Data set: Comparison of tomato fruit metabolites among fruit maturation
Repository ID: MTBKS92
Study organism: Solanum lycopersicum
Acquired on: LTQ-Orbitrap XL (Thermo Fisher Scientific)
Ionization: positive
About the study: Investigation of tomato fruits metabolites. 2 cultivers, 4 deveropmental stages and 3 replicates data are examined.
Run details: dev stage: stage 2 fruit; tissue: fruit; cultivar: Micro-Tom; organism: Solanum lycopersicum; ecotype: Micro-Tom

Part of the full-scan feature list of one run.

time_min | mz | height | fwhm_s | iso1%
1.34 | 594.115 | 7.5e4 | 7 | -
1.34 | 192.087 | 7.4e4 | 5 | -
1.34 | 142.638 | 4.9e4 | 6 | -
1.34 | 245.113 | 4.5e4 | 6 | -
1.34 | 193.041 | 4.2e4 | 5 | -
1.34 | 193.026 | 4.1e4 | 6 | -
1.36 | 308.021 | 3.2e5 | 12 | 22
1.36 | 210.064 | 2.6e5 | 10 | -
1.36 | 599.058 | 2.5e5 | 12 | -
1.36 | 631.008 | 2.3e5 | 10 | -
1.36 | 210.057 | 2.3e5 | 7 | -
1.36 | 224.095 | 1.2e5 | 5 | -
1.36 | 807.062 | 1.1e5 | 11 | -
1.36 | 210.069 | 7.6e4 | 9 | -
1.36 | 393.983 | 7.0e4 | 16 | -
1.36 | 173.140 | 7.0e4 | 5 | -
1.36 | 436.985 | 6.1e4 | 11 | -
1.36 | 791.085 | 5.1e4 | 9 | -
1.36 | 424.102 | 4.7e4 | 5 | -
1.36 | 344.091 | 4.7e4 | 5 | -
1.36 | 621.053 | 4.2e4 | 12 | -
1.36 | 630.000 | 4.0e4 | 12 | -
1.36 | 823.035 | 3.8e4 | 7 | -
1.39 | 615.035 | 3.4e5 | 11 | 19
1.39 | 325.113 | 1.8e5 | 13 | 14
1.39 | 631.198 | 1.5e5 | 30 | -
1.39 | 454.130 | 1.1e5 | 5 | -
1.39 | 601.047 | 1.1e5 | 11 | -
1.39 | 338.075 | 6.3e4 | 5 | -
1.39 | 683.050 | 5.4e4 | 5 | -
1.39 | 198.890 | 5.2e4 | 10 | -
1.39 | 442.976 | 4.7e4 | 13 | -
1.41 | 437.104 | 1.7e5 | 5 | -
1.41 | 314.144 | 1.5e5 | 11 | 16
1.41 | 343.123 | 1.5e5 | 12 | 16
1.41 | 469.145 | 4.4e4 | 18 | -
1.41 | 653.089 | 3.9e4 | 5 | -
1.43 | 267.107 | 2.2e5 | 7 | -
1.43 | 105.055 | 1.9e5 | 7 | -
1.43 | 305.063 | 1.5e5 | 7 | -
1.43 | 225.043 | 1.2e5 | 7 | -
1.43 | 212.008 | 9.0e4 | 15 | -
1.43 | 258.108 | 5.1e4 | 7 | -
1.43 | 513.054 | 4.9e4 | 6 | -
1.43 | 476.161 | 4.4e4 | 7 | -
1.45 | 158.045 | 3.2e5 | 8 | -
1.45 | 221.092 | 1.4e5 | 7 | -
1.45 | 398.202 | 1.3e5 | 7 | -
1.45 | 322.107 | 1.1e5 | 12 | -
1.45 | 402.161 | 1.1e5 | 7 | -
1.45 | 193.082 | 1.0e5 | 6 | -
1.45 | 214.011 | 7.8e4 | 7 | -
1.45 | 200.055 | 6.1e4 | 7 | -
1.45 | 632.202 | 4.7e4 | 17 | -
1.45 | 236.999 | 4.5e4 | 21 | -
1.45 | 247.165 | 4.2e4 | 7 | -
1.45 | 619.044 | 4.1e4 | 12 | -
1.48 | 214.071 | 1.5e5 | 8 | -
1.48 | 232.082 | 1.5e5 | 7 | -
1.48 | 307.150 | 1.2e5 | 8 | -
1.48 | 423.008 | 7.5e4 | 15 | -
1.48 | 450.118 | 6.5e4 | 7 | -
1.48 | 422.002 | 5.3e4 | 7 | -
1.48 | 472.112 | 5.3e4 | 7 | -
1.48 | 584.067 | 3.9e4 | 6 | -
1.50 | 287.980 | 1.9e5 | 18 | -
1.50 | 362.086 | 1.7e5 | 8 | -
1.50 | 241.155 | 1.6e5 | 25 | 17
1.50 | 374.108 | 1.3e5 | 8 | -
1.50 | 408.186 | 1.1e5 | 12 | -
1.50 | 262.998 | 9.9e4 | 26 | -
1.50 | 427.017 | 5.8e4 | 24 | -
1.50 | 220.082 | 5.6e4 | 8 | -
1.50 | 300.192 | 5.4e4 | 8 | -
1.50 | 363.176 | 5.4e4 | 5 | -
1.50 | 540.114 | 4.0e4 | 9 | -
1.50 | 428.213 | 3.8e4 | 7 | -
1.52 | 176.092 | 2.9e5 | 9 | 10
1.52 | 136.076 | 2.3e5 | 8 | -
1.52 | 319.150 | 1.4e5 | 9 | -
1.52 | 170.045 | 1.0e5 | 8 | -
1.52 | 524.197 | 1.0e5 | 8 | -
1.52 | 139.050 | 6.0e4 | 8 | -
1.52 | 307.186 | 5.7e4 | 6 | -
1.52 | 434.202 | 5.7e4 | 10 | -
1.52 | 226.011 | 5.2e4 | 8 | -
1.52 | 369.129 | 4.6e4 | 5 | -
1.52 | 205.082 | 4.2e4 | 7 | -
1.54 | 366.133 | 1.8e5 | 8 | 12
1.54 | 704.225 | 1.1e5 | 15 | 31
1.54 | 342.139 | 7.4e4 | 10 | -
1.54 | 475.192 | 4.7e4 | 6 | -
1.54 | 132.094 | 4.2e4 | 13 | -
1.56 | 206.102 | 2.0e5 | 10 | 9
1.56 | 456.207 | 6.5e4 | 7 | -
1.56 | 378.047 | 4.3e4 | 6 | -
1.56 | 442.228 | 4.1e4 | 7 | -
1.59 | 276.108 | 2.4e5 | 9 | 10
1.59 | 474.218 | 2.2e5 | 13 | 22
1.59 | 328.125 | 1.7e5 | 7 | 13
1.59 | 425.213 | 7.7e4 | 7 | -
1.59 | 166.072 | 7.7e4 | 7 | -
1.59 | 133.099 | 5.9e4 | 12 | -
1.59 | 327.308 | 5.6e4 | 6 | -
1.59 | 332.074 | 5.5e4 | 9 | -
1.59 | 268.092 | 5.1e4 | 7 | -
1.59 | 278.087 | 4.4e4 | 11 | -
1.59 | 818.293 | 4.0e4 | 9 | -
1.61 | 378.081 | 6.8e4 | 10 | -
1.61 | 431.202 | 6.7e4 | 7 | -
1.63 | 132.108 | 8.1e4 | 13 | -
1.63 | 327.314 | 5.7e4 | 30 | -
1.63 | 397.056 | 4.0e4 | 38 | -
1.63 | 528.368 | 3.9e4 | 7 | -
1.65 | 139.095 | 2.2e5 | 9 | -
1.65 | 414.176 | 6.8e4 | 10 | -
1.65 | 191.103 | 5.6e4 | 10 | -
1.67 | 268.109 | 3.2e5 | 10 | -
1.67 | 390.212 | 1.9e5 | 10 | 31
1.69 | 187.155 | 8.7e4 | 8 | -
1.69 | 154.050 | 5.3e4 | 9 | -
1.69 | 551.196 | 4.5e4 | 8 | -
1.69 | 242.982 | 4.3e4 | 61 | -
1.69 | 327.319 | 3.8e4 | 36 | -
1.71 | 190.071 | 2.2e5 | 9 | -
1.71 | 172.060 | 5.9e4 | 9 | -
1.71 | 368.155 | 3.8e4 | 11 | -
1.73 | 233.113 | 8.4e4 | 10 | -
1.76 | 291.084 | 2.0e5 | 13 | 7
1.76 | 229.155 | 1.5e5 | 13 | 10
1.76 | 499.075 | 5.4e4 | 13 | -
1.76 | 149.081 | 4.8e4 | 16 | -
1.76 | 333.265 | 3.8e4 | 11 | -
1.78 | 429.223 | 9.6e4 | 9 | 19
1.78 | 298.186 | 7.2e4 | 11 | -
1.78 | 322.055 | 6.2e4 | 11 | -
1.78 | 275.110 | 4.2e4 | 12 | -
1.81 | 512.197 | 2.7e5 | 11 | 23
1.81 | 328.160 | 1.3e5 | 14 | 13
1.81 | 567.191 | 9.2e4 | 8 | -
1.81 | 336.122 | 9.1e4 | 11 | -
1.81 | 267.098 | 8.7e4 | 9 | -
1.81 | 189.123 | 3.8e4 | 17 | -
1.81 | 311.134 | 3.8e4 | 19 | -
1.84 | 322.107 | 2.1e5 | 11 | -
1.84 | 153.060 | 5.9e4 | 11 | -
1.84 | 460.194 | 5.3e4 | 10 | -
1.84 | 680.225 | 4.4e4 | 10 | -
1.84 | 168.088 | 3.8e4 | 8 | -
1.87 | 284.134 | 6.0e4 | 13 | -
1.87 | 383.145 | 5.8e4 | 14 | -
1.93 | 614.229 | 1.1e5 | 13 | 30
1.93 | 234.097 | 5.1e4 | 16 | -
1.96 | 322.150 | 1.1e5 | 11 | 13
1.96 | 315.048 | 7.5e4 | 13 | -
1.99 | 380.155 | 4.2e4 | 13 | -
2.02 | 174.076 | 5.1e4 | 17 | -
2.02 | 473.105 | 4.2e4 | 16 | -
2.06 | 298.150 | 2.5e5 | 16 | 14
2.06 | 325.113 | 2.2e5 | 21 | 15
2.06 | 348.129 | 1.0e5 | 16 | 12
2.09 | 184.060 | 2.1e5 | 16 | 11
2.09 | 379.160 | 7.8e4 | 17 | -
2.12 | 199.097 | 1.4e5 | 19 | -
2.12 | 217.107 | 1.3e5 | 17 | 12
2.12 | 181.086 | 5.4e4 | 15 | -
2.12 | 223.118 | 5.2e4 | 17 | -
2.12 | 240.144 | 3.9e4 | 14 | -
2.12 | 198.887 | 3.8e4 | 23 | -
2.15 | 182.985 | 1.2e5 | 407 | -
2.19 | 195.088 | 3.2e5 | 79 | -
2.19 | 207.050 | 3.1e5 | 12 | -
2.19 | 158.003 | 1.9e5 | 390 | 6
2.19 | 141.959 | 1.7e5 | 399 | -
2.19 | 225.079 | 7.7e4 | 18 | -
2.31 | 168.102 | 1.2e5 | 16 | -
2.31 | 122.126 | 5.4e4 | 301 | -
2.31 | 304.139 | 5.1e4 | 18 | -
2.34 | 195.088 | 3.3e5 | 18 | -
2.34 | 151.075 | 9.5e4 | 17 | -
2.34 | 314.144 | 9.0e4 | 21 | -
2.34 | 163.133 | 6.9e4 | 365 | -
2.34 | 277.013 | 4.0e4 | 21 | -
2.36 | 342.139 | 1.4e5 | 19 | 12
2.36 | 187.097 | 5.9e4 | 235 | -
2.39 | 189.039 | 1.3e5 | 22 | -
2.39 | 286.092 | 8.5e4 | 13 | -
2.39 | 245.006 | 5.2e4 | 25 | -
2.42 | 143.034 | 9.6e4 | 35 | -
2.42 | 383.145 | 8.9e4 | 16 | -
2.42 | 161.044 | 7.4e4 | 20 | -
2.42 | 204.123 | 5.7e4 | 253 | -
2.42 | 538.127 | 5.6e4 | 18 | 25
2.47 | 160.079 | 4.0e4 | 12 | -
2.52 | 396.186 | 8.2e4 | 22 | -
2.52 | 361.150 | 6.4e4 | 18 | -
2.52 | 379.160 | 6.1e4 | 19 | -
2.52 | 555.255 | 5.2e4 | 17 | 31
2.52 | 327.319 | 3.8e4 | 29 | -
2.55 | 519.218 | 4.4e4 | 16 | -
2.55 | 540.143 | 4.3e4 | 14 | -
2.57 | 195.088 | 3.0e5 | 25 | -
2.57 | 353.197 | 7.3e4 | 8 | -
2.57 | 191.082 | 6.4e4 | 19 | -
2.60 | 581.234 | 6.0e4 | 12 | 32
2.60 | 118.086 | 5.2e4 | 15 | -
2.60 | 457.218 | 4.2e4 | 12 | -
2.60 | 198.893 | 3.8e4 | 8 | -
2.62 | 190.107 | 1.1e5 | 24 | -
2.62 | 284.018 | 5.8e4 | 14 | -
2.64 | 369.322 | 8.7e4 | 18 | 23
2.66 | 185.165 | 1.3e5 | 18 | 21
2.66 | 162.076 | 1.2e5 | 15 | -
2.69 | 423.169 | 5.9e4 | 20 | -
2.75 | 422.166 | 3.2e5 | 20 | -
2.75 | 570.218 | 8.1e4 | 13 | 27
2.78 | 149.060 | 8.0e4 | 19 | -
2.78 | 508.202 | 6.4e4 | 14 | 25
2.78 | 266.011 | 4.3e4 | 17 | -
2.78 | 103.054 | 4.0e4 | 14 | -
2.80 | 155.107 | 5.9e4 | 357 | -
2.80 | 250.039 | 5.6e4 | 14 | -
2.80 | 215.128 | 4.5e4 | 277 | -
2.80 | 198.891 | 4.1e4 | 13 | -
2.83 | 342.141 | 1.5e5 | 19 | 17
2.85 | 382.186 | 6.5e4 | 12 | -
2.90 | 209.128 | 2.3e5 | 19 | 13
2.96 | 282.021 | 5.9e4 | 34 | -
2.96 | 138.091 | 4.0e4 | 18 | -
2.99 | 198.097 | 3.0e5 | 16 | -
2.99 | 180.087 | 3.0e5 | 53 | -
2.99 | 234.134 | 1.3e5 | 22 | -
2.99 | 262.165 | 1.2e5 | 21 | 11
2.99 | 199.097 | 1.1e5 | 22 | -
2.99 | 320.134 | 7.4e4 | 19 | -
2.99 | 141.055 | 4.2e4 | 21 | -
3.18 | 482.187 | 5.4e4 | 21 | 22
3.25 | 113.060 | 1.6e5 | 29 | 9
3.25 | 275.113 | 4.1e4 | 23 | -
3.25 | 198.893 | 3.8e4 | 42 | -
3.28 | 131.070 | 1.0e5 | 25 | -
3.28 | 293.123 | 9.8e4 | 25 | 13
3.28 | 390.139 | 6.6e4 | 27 | 25
3.31 | 134.987 | 4.9e4 | 197 | -
3.44 | 130.050 | 3.0e5 | 42 | -
3.44 | 380.149 | 1.1e5 | 21 | 19
3.48 | 392.288 | 4.7e4 | 338 | -
3.60 | 130.050 | 3.2e5 | 12 | -
3.60 | 145.050 | 2.4e5 | 64 | 8
3.60 | 265.023 | 5.9e4 | 77 | -
3.60 | 324.129 | 3.9e4 | 31 | -
3.60 | 144.066 | 3.8e4 | 91 | -
3.64 | 362.217 | 4.3e4 | 276 | -
3.64 | 204.087 | 4.3e4 | 37 | -
3.64 | 198.890 | 4.1e4 | 21 | -
3.64 | 251.034 | 3.8e4 | 60 | -
3.67 | 146.118 | 9.9e4 | 15 | -
3.70 | 171.102 | 6.3e4 | 438 | -
3.70 | 227.103 | 4.6e4 | 37 | -
3.70 | 376.233 | 3.8e4 | 206 | -
3.73 | 195.088 | 3.3e5 | 52 | -
3.73 | 171.149 | 2.0e5 | 1160 | -
3.73 | 125.986 | 1.5e5 | 233 | -
3.73 | 359.104 | 1.0e5 | 35 | 12
3.73 | 371.316 | 6.8e4 | 510 | -
3.73 | 155.003 | 5.1e4 | 280 | -
3.73 | 186.091 | 4.7e4 | 25 | -
3.76 | 203.118 | 3.0e5 | 21 | -
3.83 | 391.284 | 1.5e5 | 546 | -
3.86 | 584.219 | 4.5e4 | 23 | 28
3.89 | 220.118 | 2.5e5 | 25 | 12
3.93 | 158.118 | 1.2e5 | 25 | 10
4.06 | 231.170 | 5.9e4 | 20 | -
4.06 | 113.132 | 4.4e4 | 211 | -
4.09 | 122.096 | 2.4e5 | 20 | 9
4.09 | 105.070 | 1.2e5 | 16 | -
4.19 | 280.049 | 6.7e4 | 37 | -
4.19 | 141.091 | 5.2e4 | 308 | -
4.25 | 151.097 | 6.4e4 | 506 | -
4.29 | 167.013 | 7.6e4 | 220 | -
4.29 | 196.091 | 3.9e4 | 250 | -
4.32 | 242.085 | 4.6e4 | 21 | -
4.32 | 436.342 | 4.4e4 | 204 | -
4.32 | 364.233 | 4.3e4 | 200 | -
4.35 | 103.112 | 3.3e5 | 151 | -
4.35 | 123.080 | 7.5e4 | 541 | -
4.42 | 194.081 | 2.1e5 | 17 | -
4.42 | 223.118 | 4.3e4 | 37 | -
4.45 | 124.015 | 3.8e4 | 215 | -
4.48 | 169.086 | 1.2e5 | 540 | -
4.48 | 244.238 | 9.1e4 | 17 | -
4.48 | 232.154 | 4.5e4 | 210 | -
4.48 | 346.222 | 4.2e4 | 205 | -
4.48 | 198.891 | 3.8e4 | 60 | -
4.58 | 309.144 | 4.0e4 | 17 | -
4.70 | 195.088 | 3.2e5 | 1011 | -
4.90 | 318.155 | 1.4e5 | 23 | 13
4.90 | 480.171 | 1.3e5 | 16 | 16
4.90 | 239.139 | 1.0e5 | 22 | -
4.90 | 352.233 | 3.8e4 | 195 | -
5.09 | 452.176 | 2.7e5 | 17 | 15
5.13 | 370.171 | 9.5e4 | 23 | 16
5.13 | 356.155 | 4.2e4 | 19 | -
5.16 | 262.129 | 2.7e5 | 17 | 11
5.16 | 469.145 | 2.7e5 | 15 | 19
5.19 | 135.102 | 4.4e4 | 21 | -
5.26 | 614.229 | 4.0e4 | 15 | 25
5.32 | 201.008 | 1.8e5 | 246 | -
5.38 | 342.176 | 4.5e4 | 19 | -
5.41 | 410.202 | 5.7e4 | 16 | -
5.50 | 360.132 | 1.1e5 | 20 | 15
5.50 | 301.092 | 4.5e4 | 25 | -
5.53 | 332.134 | 1.7e5 | 21 | 15
5.59 | 158.081 | 1.8e5 | 22 | 11
5.59 | 248.186 | 3.8e4 | 17 | -
5.61 | 186.076 | 1.7e5 | 21 | 9
5.61 | 312.130 | 1.1e5 | 22 | 18
5.70 | 312.165 | 3.2e5 | 20 | 13
5.70 | 133.086 | 1.2e5 | 22 | -
5.70 | 295.139 | 8.5e4 | 20 | 11
5.70 | 194.137 | 8.4e4 | 18 | -
5.70 | 115.075 | 6.2e4 | 30 | -
5.70 | 176.107 | 5.0e4 | 18 | -
5.70 | 281.159 | 3.9e4 | 32 | -
5.75 | 538.213 | 3.9e4 | 10 | -
5.81 | 384.115 | 7.0e4 | 17 | -
5.81 | 246.170 | 4.3e4 | 276 | -
5.93 | 370.171 | 2.7e5 | 22 | 13
5.93 | 191.091 | 4.8e4 | 19 | -
5.96 | 298.176 | 7.2e4 | 15 | -
5.96 | 288.180 | 4.9e4 | 23 | -
5.96 | 156.654 | 4.3e4 | 14 | -
5.96 | 217.107 | 4.2e4 | 25 | -
5.99 | 188.071 | 1.9e5 | 5 | -
5.99 | 466.192 | 7.1e4 | 19 | 23
5.99 | 306.191 | 4.5e4 | 268 | -
5.99 | 329.327 | 4.5e4 | 15 | -
6.02 | 165.167 | 7.6e4 | 15 | 17
6.02 | 266.186 | 4.3e4 | 20 | -
6.14 | 205.092 | 6.3e4 | 16 | -
6.16 | 607.265 | 1.8e5 | 177 | -
6.18 | 205.101 | 2.6e5 | 15 | 8
6.18 | 188.074 | 1.3e5 | 15 | 15
6.18 | 206.094 | 5.3e4 | 7 | -
6.18 | 188.075 | 3.9e4 | 15 | -
6.25 | 250.131 | 5.5e4 | 17 | -
6.25 | 304.014 | 4.1e4 | 21 | -
6.28 | 145.050 | 2.2e5 | 8 | 11
6.28 | 146.060 | 1.4e5 | 18 | -
6.28 | 206.094 | 8.5e4 | 10 | -
6.28 | 237.087 | 6.0e4 | 19 | -
6.28 | 305.022 | 5.3e4 | 22 | -
6.28 | 641.271 | 4.7e4 | 65 | 35
6.28 | 513.208 | 4.5e4 | 14 | -
6.30 | 159.092 | 5.6e4 | 16 | -
6.32 | 188.067 | 6.4e4 | 11 | -
6.32 | 289.050 | 5.4e4 | 21 | -
6.34 | 205.102 | 8.3e4 | 16 | -
6.34 | 188.067 | 4.7e4 | 20 | -
6.37 | 185.165 | 9.7e4 | 14 | -
6.39 | 608.268 | 5.6e4 | 129 | -
6.44 | 204.159 | 8.8e4 | 16 | -
6.44 | 198.894 | 3.8e4 | 15 | -
6.46 | 614.229 | 4.8e4 | 11 | -
6.57 | 207.149 | 2.9e5 | 15 | 15
6.63 | 148.141 | 1.5e5 | 14 | -
6.63 | 346.132 | 1.3e5 | 21 | 13
6.63 | 267.170 | 9.4e4 | 17 | 22
6.66 | 394.164 | 3.9e4 | 27 | -
6.69 | 326.145 | 2.3e5 | 23 | 15
6.69 | 293.150 | 1.7e5 | 18 | 17
6.69 | 416.213 | 5.1e4 | 27 | -
6.69 | 218.102 | 4.3e4 | 18 | -
6.78 | 201.008 | 1.7e5 | 259 | -
6.84 | 252.171 | 4.2e4 | 16 | -
6.87 | 444.207 | 5.1e4 | 16 | -
6.90 | 472.138 | 5.9e4 | 20 | 26
6.96 | 469.145 | 3.9e4 | 33 | 28
6.99 | 277.093 | 4.7e4 | 14 | -
6.99 | 384.188 | 4.4e4 | 16 | -
7.02 | 248.186 | 1.4e5 | 16 | -
7.02 | 290.196 | 5.7e4 | 263 | -
7.05 | 427.157 | 4.7e4 | 24 | -
7.08 | 450.233 | 6.1e4 | 25 | 28
7.11 | 243.123 | 1.6e5 | 30 | 11
7.11 | 189.091 | 3.9e4 | 24 | -
7.14 | 207.102 | 3.5e5 | 22 | 11
7.14 | 405.175 | 3.2e5 | 28 | 22
7.14 | 225.112 | 3.0e5 | 26 | 15
7.14 | 387.165 | 8.7e4 | 24 | 18
7.14 | 136.062 | 5.2e4 | 13 | -
7.14 | 459.095 | 5.0e4 | 26 | -
7.16 | 265.155 | 6.4e4 | 19 | -
7.16 | 403.571 | 4.4e4 | 14 | 55
7.16 | 458.087 | 4.1e4 | 26 | -
7.21 | 565.276 | 1.8e5 | 11 | 31
7.24 | 144.078 | 9.4e4 | 15 | -
7.26 | 318.155 | 1.3e5 | 18 | 18
7.26 | 144.077 | 1.2e5 | 6 | -
7.26 | 523.265 | 5.0e4 | 10 | 27
